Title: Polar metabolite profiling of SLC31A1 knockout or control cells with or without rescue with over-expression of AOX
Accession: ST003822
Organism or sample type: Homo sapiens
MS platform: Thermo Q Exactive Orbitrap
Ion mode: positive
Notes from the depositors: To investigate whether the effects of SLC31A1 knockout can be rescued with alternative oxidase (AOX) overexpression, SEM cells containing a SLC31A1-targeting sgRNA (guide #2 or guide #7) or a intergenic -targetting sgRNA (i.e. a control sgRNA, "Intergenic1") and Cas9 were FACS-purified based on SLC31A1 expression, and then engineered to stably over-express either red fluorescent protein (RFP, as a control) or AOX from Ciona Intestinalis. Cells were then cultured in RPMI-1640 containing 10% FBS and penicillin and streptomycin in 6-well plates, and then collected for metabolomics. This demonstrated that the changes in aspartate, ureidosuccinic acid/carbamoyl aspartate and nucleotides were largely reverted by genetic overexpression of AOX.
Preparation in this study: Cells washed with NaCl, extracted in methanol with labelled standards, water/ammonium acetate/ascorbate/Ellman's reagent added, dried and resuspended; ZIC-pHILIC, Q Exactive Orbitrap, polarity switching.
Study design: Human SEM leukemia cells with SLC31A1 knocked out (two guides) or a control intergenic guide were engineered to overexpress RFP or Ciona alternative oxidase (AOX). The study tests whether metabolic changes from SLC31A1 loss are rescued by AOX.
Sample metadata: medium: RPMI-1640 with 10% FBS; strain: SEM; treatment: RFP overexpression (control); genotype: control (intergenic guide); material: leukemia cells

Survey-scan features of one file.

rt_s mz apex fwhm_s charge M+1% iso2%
1074 698.760 9.6e5 20 - - -
1074 842.795 9.0e5 13 - - -
1074 742.754 8.5e5 20 - - -
1074 864.778 8.2e5 20 - - -
1074 665.818 7.4e5 22 - - -
1074 862.804 6.9e5 15 - - -
1074 950.732 6.7e5 20 - - -
1074 758.813 6.6e5 15 - - -
1074 442.900 5.7e5 23 - - -
1074 499.827 4.9e5 19 - - -
1074 970.740 4.3e5 16 - - -
1074 729.789 4.1e5 13 - - -
1074 601.847 3.9e5 22 - - -
1076 128.953 3.4e8 31 1 1 -
1076 274.910 9.5e7 28 1 2 2
1076 318.899 1.7e7 28 1 4 2
1076 424.863 1.0e7 26 1 6 4
1076 212.936 3.1e6 29 1 3 -
1076 358.892 2.0e6 28 - - -
1076 760.786 1.8e6 23 1 12 -
1076 928.756 1.3e6 22 1 16 -
1076 707.806 8.7e5 19 - - -
1076 749.794 8.7e5 19 - - -
1076 791.788 7.8e5 19 - - -
1076 833.782 7.6e5 18 - - -
1076 959.749 7.2e5 20 - - -
1076 612.833 6.8e5 19 - - -
1076 954.678 6.5e5 23 - - -
1076 979.761 6.4e5 16 - - -
1076 875.770 5.7e5 20 - - -
1076 802.778 4.9e5 13 - - -
1076 711.751 4.8e5 16 - - -
1076 910.717 4.7e5 20 - - -
1076 823.291 3.8e5 12 2 83 -
1077 446.845 2.3e7 25 1 5 -
1077 552.812 1.0e7 23 1 6 4
1077 208.939 8.0e6 31 - - -
1077 530.829 4.8e6 23 1 8 -
1077 592.828 4.5e6 23 1 8 6
1077 676.804 4.4e6 23 1 13 4
1077 636.789 3.7e6 23 1 11 5
1077 698.787 3.4e6 22 - - -
1077 420.866 2.1e6 23 - - -
1077 720.770 2.0e6 25 - - -
1077 764.731 1.3e6 22 - - -
1077 844.767 1.3e6 20 - - -
1077 354.894 1.2e6 28 - - -
1077 769.804 1.2e6 20 1 15 -
1077 727.817 1.1e6 20 1 19 -
1077 685.823 1.1e6 18 - - -
1077 605.791 7.8e5 20 - - -
1077 316.920 7.5e5 23 - - -
1077 948.759 7.0e5 20 - - -
1077 234.908 6.9e5 28 - - -
1077 104.008 6.1e5 28 - - -
1077 718.797 5.9e5 22 - - -
1077 866.752 5.7e5 15 - - -
1077 581.836 5.7e5 16 - - -
1077 634.816 5.3e5 22 - - -
1077 466.840 4.9e5 15 - - -
1077 886.759 4.8e5 23 - - -
1077 926.782 4.6e5 22 - - -
1077 250.949 4.4e5 26 - - -
1077 84.963 4.4e5 16 - - -
1077 550.839 4.2e5 18 - - -
1077 541.820 4.1e5 23 - - -
1077 678.763 4.1e5 16 - - -
1077 315.936 3.8e5 25 - - -
1077 855.758 3.7e5 15 - - -
1079 780.796 8.0e5 20 - - -
1079 687.795 6.1e5 12 - - -
1079 917.763 6.1e5 16 - - -
1079 128.961 5.4e5 26 - - -
1079 398.884 5.3e5 25 - - -
1079 655.830 5.0e5 22 - - -
1079 813.770 3.7e5 23 - - -
1080 614.806 3.8e6 23 1 9 5
1080 826.735 1.1e6 20 - - -
1080 234.930 7.9e5 29 - - -
1080 848.712 4.6e5 19 - - -
1080 356.912 4.6e5 26 - - -
1080 170.950 4.6e5 20 - - -
1082 130.958 2.4e6 22 - - -
1082 782.769 1.7e6 23 - - -
1082 128.914 1.1e6 15 - - -
1082 487.842 6.6e5 23 - - -
1082 448.849 6.1e5 22 - - -
1082 623.825 5.3e5 22 - - -
1082 209.973 5.1e5 31 - - -
1082 932.700 5.0e5 22 - - -
1082 488.842 4.7e5 23 - - -
1082 645.808 4.5e5 21 - - -
1082 603.819 3.7e5 20 - - -
1083 128.958 2.7e6 31 - - -
1083 128.963 4.2e5 26 - - -
1084 128.992 1.0e6 31 - - -
1084 169.980 6.4e5 31 - - -
1089 144.927 2.4e6 6 - - -
1090 128.913 4.4e5 9 - - -
1098 356.855 3.5e6 13 1 4 6
